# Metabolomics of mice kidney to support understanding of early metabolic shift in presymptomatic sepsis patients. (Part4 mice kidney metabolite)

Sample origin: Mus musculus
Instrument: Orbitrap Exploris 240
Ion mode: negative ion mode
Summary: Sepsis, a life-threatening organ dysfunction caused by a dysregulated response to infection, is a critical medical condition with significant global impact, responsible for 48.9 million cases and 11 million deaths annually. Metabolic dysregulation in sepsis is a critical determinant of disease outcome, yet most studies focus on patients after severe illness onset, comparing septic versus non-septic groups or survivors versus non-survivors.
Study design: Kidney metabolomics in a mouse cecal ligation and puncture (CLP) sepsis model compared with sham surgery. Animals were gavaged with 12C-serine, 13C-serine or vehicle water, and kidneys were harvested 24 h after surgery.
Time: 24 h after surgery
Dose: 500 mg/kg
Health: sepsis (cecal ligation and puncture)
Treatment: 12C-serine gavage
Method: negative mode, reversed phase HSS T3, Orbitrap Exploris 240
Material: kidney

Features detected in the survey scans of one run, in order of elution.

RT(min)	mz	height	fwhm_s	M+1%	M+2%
7.13	696.892	7.0e4	3	74	-
7.14	619.297	2.5e5	3	32	-
7.14	541.283	2.3e5	4	24	-
7.14	443.288	1.8e5	3	-	-
7.14	505.304	1.5e5	3	-	-
7.14	568.299	1.4e5	3	-	-
7.14	843.902	9.8e4	3	120	-
7.14	303.138	8.8e4	3	-	-
7.14	551.309	8.5e4	3	48	-
7.14	564.286	7.5e4	3	-	-
7.14	473.298	7.4e4	5	-	-
7.14	556.335	6.8e4	5	-	-
7.16	498.330	2.9e5	3	32	-
7.16	486.207	1.6e5	3	-	-
7.16	875.467	9.8e4	4	59	-
7.16	591.314	6.7e4	3	-	-
7.17	356.255	4.6e5	7	23	-
7.17	626.339	4.5e5	3	29	-
7.17	116.035	4.5e5	3	-	-
7.17	548.323	3.0e5	3	30	-
7.17	558.351	2.7e5	3	27	-
7.17	512.346	2.7e5	3	-	-
7.17	330.117	2.3e5	3	-	-
7.17	315.041	1.9e5	3	-	-
7.17	575.342	1.9e5	3	-	-
7.17	470.249	1.6e5	7	21	-
7.17	520.278	1.6e5	3	-	-
7.17	284.112	1.4e5	3	-	-
7.17	571.329	1.4e5	3	-	-
7.17	305.013	1.1e5	4	-	-
7.17	352.099	1.0e5	3	-	-
7.17	316.050	9.1e4	3	-	-
7.18	239.092	4.2e5	3	14	-
7.18	490.217	2.2e5	3	-	-
7.18	141.092	1.9e5	4	-	-
7.18	832.426	1.8e5	3	108	-
7.18	185.082	1.8e5	3	-	-
7.18	231.124	1.2e5	4	-	-
7.18	270.135	1.0e5	3	-	-
7.18	195.103	9.9e4	3	-	-
7.18	529.250	8.2e4	4	-	-
7.18	719.373	6.9e4	5	-	-
7.18	439.220	6.7e4	3	-	-
7.19	527.270	1.6e5	3	-	-
7.19	342.240	1.1e5	3	-	-
7.19	415.235	1.1e5	3	-	-
7.19	388.245	9.3e4	3	-	-
7.19	241.108	8.1e4	3	-	-
7.19	476.272	7.4e4	3	-	-
7.20	413.277	1.1e5	5	-	-
7.20	459.283	1.1e5	3	-	-
7.20	449.254	1.0e5	5	-	-
7.21	186.114	4.4e5	3	12	-
7.21	531.206	2.1e5	3	-	-
7.21	463.219	1.6e5	5	-	-
7.21	335.110	1.2e5	3	-	-
7.21	480.209	9.8e4	2	-	-
7.22	406.198	2.3e5	3	24	-
7.22	255.160	1.3e5	3	-	-
7.22	301.166	1.2e5	3	-	-
7.22	575.270	9.9e4	3	-	-
7.22	507.283	8.7e4	3	-	-
7.22	497.254	7.9e4	3	-	-
7.22	895.979	7.4e4	3	59	-
7.22	774.420	7.1e4	3	59	-
7.22	671.317	7.0e4	3	53	-
7.22	543.266	7.0e4	3	-	-
7.24	211.098	3.2e5	4	13	-
7.24	183.005	1.2e5	3	-	-
7.24	167.108	8.3e4	4	-	-
7.25	249.032	1.2e5	3	-	-
7.25	935.489	6.8e4	3	-	-
7.25	360.239	6.6e4	3	-	-
7.25	597.326	6.4e4	3	-	-
7.26	390.240	3.7e5	4	24	-
7.26	484.153	3.4e5	3	19	-
7.26	375.166	1.9e5	3	-	-
7.26	347.171	8.7e4	3	-	-
7.26	725.407	7.8e4	3	-	-
7.26	431.192	7.4e4	5	-	-
7.27	309.963	2.6e5	4	-	-
7.27	299.935	8.4e4	3	-	-
7.27	299.096	7.8e4	3	-	-
7.27	471.283	7.7e4	3	-	-
7.27	356.219	6.4e4	3	-	-
7.28	125.097	3.3e5	3	-	-
7.28	241.039	2.4e5	3	-	-
7.28	209.079	2.2e5	3	-	-
7.28	270.020	1.9e5	3	-	-
7.28	332.020	1.4e5	3	-	-
7.28	287.022	1.1e5	3	-	-
7.28	224.027	9.2e4	3	-	-
7.28	328.026	7.6e4	3	-	-
7.28	254.140	6.7e4	3	-	-
7.28	277.067	6.6e4	3	-	-
7.28	169.087	6.4e4	3	-	-
7.29	186.114	4.2e5	3	-	-
7.29	339.956	1.0e5	3	-	-
7.29	503.309	7.3e4	3	-	-
7.30	510.330	1.4e5	3	-	-
7.30	155.071	6.4e4	2	-	-
7.32	487.314	2.6e5	3	25	-
7.32	555.301	1.9e5	3	31	-
7.32	477.286	1.7e5	3	-	-
7.32	441.308	1.6e5	3	21	-
7.32	348.051	9.0e4	3	-	-
7.32	504.304	8.8e4	3	25	-
7.32	271.166	7.6e4	3	-	-
7.34	402.261	1.6e5	4	20	-
7.34	885.509	1.5e5	3	50	-
7.34	356.255	1.5e5	4	17	-
7.34	717.395	1.4e5	3	-	-
7.34	392.232	6.7e4	4	-	-
7.35	199.098	2.5e5	5	-	-
7.35	734.410	2.0e5	3	40	-
7.35	155.108	1.3e5	3	-	-
7.35	145.087	6.6e4	3	-	-
7.36	214.145	2.4e5	3	-	-
7.36	303.145	7.0e4	3	-	-
7.37	656.295	6.5e4	3	-	-
7.38	334.190	4.7e5	3	18	32
7.38	253.192	3.9e5	3	-	-
7.38	236.096	3.5e5	3	-	-
7.38	430.165	7.1e4	3	-	-
7.39	241.039	1.5e5	3	-	-
7.39	255.062	9.3e4	3	-	-
7.39	371.255	8.7e4	4	-	-
7.39	224.027	7.3e4	3	-	-
7.40	684.413	5.0e5	3	34	-
7.40	287.198	3.7e5	3	17	-
7.40	757.381	1.6e5	3	35	-
7.40	69.493	1.4e5	2	-	-
7.40	241.073	1.2e5	3	-	-
7.40	241.145	1.2e5	5	-	-
7.40	609.398	1.1e5	3	-	-
7.40	385.961	8.2e4	3	-	-
7.41	185.082	1.6e5	3	-	-
7.43	415.197	8.3e4	4	28	-
7.44	210.077	7.2e4	3	-	-
7.46	299.027	2.8e5	3	19	14
7.46	416.277	6.8e4	4	-	-
7.46	720.392	6.4e4	3	-	-
7.47	501.330	8.5e4	3	-	-
7.47	569.317	7.0e4	3	24	-
7.48	386.230	1.6e5	3	22	-
7.48	500.223	9.3e4	3	-	-
7.48	432.235	6.9e4	3	-	-
7.49	165.979	2.3e5	3	-	-
7.49	159.103	1.4e5	3	-	-
7.50	255.160	2.1e5	3	-	-
7.51	225.150	4.9e5	3	12	-
7.51	89.024	4.2e5	9	-	-
7.51	213.113	4.0e5	3	12	-
7.51	168.103	7.0e4	3	-	-
7.53	435.958	1.3e5	3	-	-
7.53	231.103	1.2e5	3	-	-
7.54	518.179	1.7e5	3	-	-
7.54	185.118	1.1e5	3	-	-
7.55	188.951	8.7e4	3	-	-
7.55	190.949	6.7e4	3	-	-
7.55	294.065	6.6e4	3	-	-
7.56	228.160	2.9e5	3	-	-
7.57	257.176	1.8e5	3	-	-
7.57	417.213	1.0e5	3	-	-
7.58	250.976	1.8e5	3	-	-
7.58	134.988	1.2e5	3	-	-
7.59	345.156	1.4e5	3	-	-
7.59	287.150	7.9e4	3	-	-
7.59	152.035	7.8e4	3	-	-
7.60	309.101	5.0e5	3	15	-
7.60	200.129	8.9e4	2	-	-
7.60	462.878	8.7e4	83	-	-
7.64	221.082	8.0e4	3	-	-
7.65	568.408	2.9e5	3	30	-
7.65	682.401	2.8e5	3	35	-
7.65	614.414	2.6e5	3	34	-
7.65	604.385	1.8e5	3	31	-
7.65	631.404	1.6e5	3	-	-
7.65	627.391	1.1e5	3	-	-
7.67	299.198	4.2e5	3	-	-
7.67	101.934	3.0e5	18	-	-
7.67	227.129	1.0e5	4	-	-
7.67	285.171	6.6e4	3	-	-
7.68	215.129	4.4e5	3	-	-
7.68	125.873	2.6e5	5	-	-
7.68	431.229	2.6e5	3	23	-
7.69	329.085	1.2e5	3	-	-
7.73	199.134	2.3e5	3	-	-
7.73	298.047	1.9e5	3	-	-
7.73	387.099	1.5e5	3	-	-
7.73	299.043	1.2e5	3	-	-
7.73	371.104	1.2e5	3	-	-
7.73	173.118	1.1e5	4	-	-
7.73	315.058	1.0e5	5	-	-
7.73	342.101	7.9e4	3	-	-
7.73	433.104	6.3e4	3	-	-
7.74	281.027	1.7e5	3	-	-
7.74	223.028	9.1e4	3	-	-
7.74	405.942	7.4e4	3	-	-
7.76	426.968	1.3e5	3	-	-
